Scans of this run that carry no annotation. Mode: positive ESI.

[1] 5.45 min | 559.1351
559.132 ... 100,
557.280 ... 6,
557.218 ... 4,
552.510 ... 3,
538.259 ... 4,
533.235 ... 3,
521.360 ... 3,
482.100 ... 3,
448.841 ... 4,
448.106 ... 4,
399.296 ... 4,
374.108 ... 3,
374.074 ... 3,
373.091 ... 5,
357.071 ... 4,
356.066 ... 3,
355.072 ... 4,
351.328 ... 6,
318.777 ... 4,
288.009 ... 6,
253.087 ... 4,
227.160 ... 3,
223.067 ... 7,
207.135 ... 5,
190.905 ... 4,
181.061 ... 5,
129.065 ... 4,
99.037 ... 4

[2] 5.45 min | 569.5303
569.534 ... 100,
567.434 ... 4,
567.380 ... 3,
566.618 ... 7,
552.319 ... 4,
551.513 ... 4,
535.339 ... 16,
529.006 ... 3,
508.269 ... 4,
491.558 ... 4,
430.256 ... 4,
365.246 ... 4,
338.104 ... 3,
284.288 ... 3,
252.288 ... 4,
247.067 ... 5,
227.020 ... 3,
209.076 ... 3,
193.085 ... 3,
173.129 ... 4,
155.084 ... 3,
147.108 ... 3,
140.031 ... 3,
113.077 ... 4,
109.062 ... 3,
101.058 ... 7,
81.027 ... 4,
80.943 ... 4

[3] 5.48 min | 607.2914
607.294 ... 100,
605.662 ... 5,
605.428 ... 14,
605.357 ... 7,
605.217 ... 6,
604.440 ... 20,
603.462 ... 9,
600.886 ... 4,
561.362 ... 5,
540.011 ... 7,
512.121 ... 5,
479.271 ... 6,
429.084 ... 5,
359.038 ... 6,
352.249 ... 6,
350.166 ... 5,
330.041 ... 4,
325.142 ... 4,
303.180 ... 4,
279.820 ... 6,
272.167 ... 7,
221.054 ... 8,
198.062 ... 4,
191.173 ... 6,
180.120 ... 6,
171.100 ... 8,
115.956 ... 5,
81.029 ... 4

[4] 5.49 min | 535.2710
535.269 ... 100,
533.388 ... 5,
533.331 ... 3,
532.386 ... 5,
509.283 ... 3,
507.278 ... 4,
497.281 ... 4,
495.418 ... 2,
493.317 ... 2,
475.310 ... 4,
451.110 ... 2,
450.249 ... 2,
449.235 ... 3,
447.221 ... 6,
437.269 ... 2,
436.241 ... 2,
435.277 ... 3,
434.246 ... 3,
433.249 ... 3,
421.243 ... 2,
419.228 ... 3,
363.173 ... 3,
355.062 ... 2,
350.280 ... 3,
277.122 ... 2,
223.068 ... 3,
191.140 ... 2,
185.885 ... 2

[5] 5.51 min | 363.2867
363.284 ... 100,
361.329 ... 22,
361.280 ... 14,
361.145 ... 21,
345.303 ... 12,
345.182 ... 17,
321.320 ... 17,
310.994 ... 17,
307.241 ... 17,
244.101 ... 18,
95.075 ... 19

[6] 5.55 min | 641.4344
641.438 ... 100,
639.503 ... 5,
639.413 ... 7,
639.271 ... 7,
638.424 ... 6,
603.915 ... 6,
564.394 ... 5,
546.374 ... 4,
453.332 ... 5,
391.298 ... 7,
351.234 ... 5,
348.934 ... 4,
344.171 ... 4,
338.100 ... 5,
337.108 ... 7,
326.941 ... 5,
326.208 ... 5,
324.284 ... 4,
323.935 ... 5,
293.247 ... 5,
245.149 ... 4,
244.171 ... 7,
233.181 ... 4,
186.123 ... 5,
175.130 ... 8,
171.014 ... 6,
137.003 ... 6,
117.084 ... 5

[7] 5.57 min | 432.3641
416.354 ... 7,
415.399 ... 3,
415.351 ... 16,
414.348 ... 100,
413.701 ... 4,
395.331 ... 4,
357.274 ... 4,
351.192 ... 3,
332.274 ... 3,
282.107 ... 5,
267.090 ... 5,
231.134 ... 6,
219.138 ... 3,
212.024 ... 3,
210.997 ... 6,
205.127 ... 3,
203.994 ... 3,
203.117 ... 3,
194.986 ... 3,
191.104 ... 4,
189.086 ... 3,
180.000 ... 4,
179.105 ... 3,
177.092 ... 8,
151.073 ... 21,
150.065 ... 7,
149.091 ... 3,
137.011 ... 4

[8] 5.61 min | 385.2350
385.238 ... 100,
383.317 ... 10,
365.327 ... 15,
344.343 ... 16,
340.343 ... 10,
339.341 ... 20,
338.339 ... 45,
327.180 ... 10,
287.122 ... 31,
277.061 ... 8,
273.068 ... 12,
252.090 ... 8,
215.132 ... 16,
197.178 ... 8,
195.069 ... 13,
127.101 ... 10

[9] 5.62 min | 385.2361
385.236 ... 100,
383.320 ... 21,
383.274 ... 22,
383.207 ... 7,
381.768 ... 5,
371.791 ... 6,
365.308 ... 5,
351.243 ... 7,
345.129 ... 7,
339.347 ... 10,
338.340 ... 21,
335.966 ... 7,
324.115 ... 10,
321.310 ... 7,
259.229 ... 5,
249.031 ... 7,
219.216 ... 6,
202.997 ... 7,
188.084 ... 8,
153.989 ... 5,
119.047 ... 7,
109.096 ... 7

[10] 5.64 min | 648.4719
646.135 ... 4,
645.580 ... 9,
640.666 ... 4,
630.432 ... 3,
615.400 ... 4,
561.160 ... 4,
545.290 ... 4,
489.169 ... 3,
466.979 ... 3,
466.321 ... 3,
429.321 ... 3,
411.428 ... 3,
407.291 ... 4,
385.246 ... 3,
338.110 ... 23,
337.105 ... 100,
291.218 ... 5,
289.128 ... 3,
234.165 ... 5,
233.175 ... 4,
175.135 ... 4,
173.117 ... 4,
157.122 ... 4,
146.108 ... 3,
137.108 ... 3,
122.998 ... 4,
122.010 ... 3,
117.088 ... 12

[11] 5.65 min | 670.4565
670.455 ... 100,
668.349 ... 5,
667.980 ... 5,
667.502 ... 7,
667.355 ... 8,
645.590 ... 6,
644.585 ... 16,
643.587 ... 11,
635.418 ... 7,
529.469 ... 7,
509.937 ... 6,
507.937 ... 10,
507.443 ... 5,
507.413 ... 7,
475.038 ... 5,
391.312 ... 5,
390.807 ... 6,
374.814 ... 8,
360.037 ... 8,
311.296 ... 5,
302.211 ... 5,
297.244 ... 5,
282.287 ... 5,
202.129 ... 5,
186.124 ... 8,
157.100 ... 5,
155.018 ... 5,
121.004 ... 7

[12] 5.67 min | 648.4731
648.466 ... 4,
645.597 ... 17,
567.145 ... 4,
512.325 ... 5,
381.765 ... 5,
338.146 ... 5,
338.104 ... 20,
337.147 ... 6,
337.106 ... 100,
331.246 ... 4,
291.218 ... 11,
262.188 ... 6,
233.184 ... 14,
204.155 ... 4,
203.148 ... 6,
195.148 ... 8,
176.131 ... 6,
175.131 ... 19,
166.128 ... 11,
157.120 ... 5,
137.106 ... 10,
117.090 ... 9,
115.071 ... 9,
108.082 ... 12,
99.075 ... 4,
87.077 ... 3,
87.040 ... 6,
86.094 ... 4

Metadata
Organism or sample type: Homo sapiens
Mass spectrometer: maXis
Material: feces
Clinical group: healthy
Title: DrugMetabolism
Tags: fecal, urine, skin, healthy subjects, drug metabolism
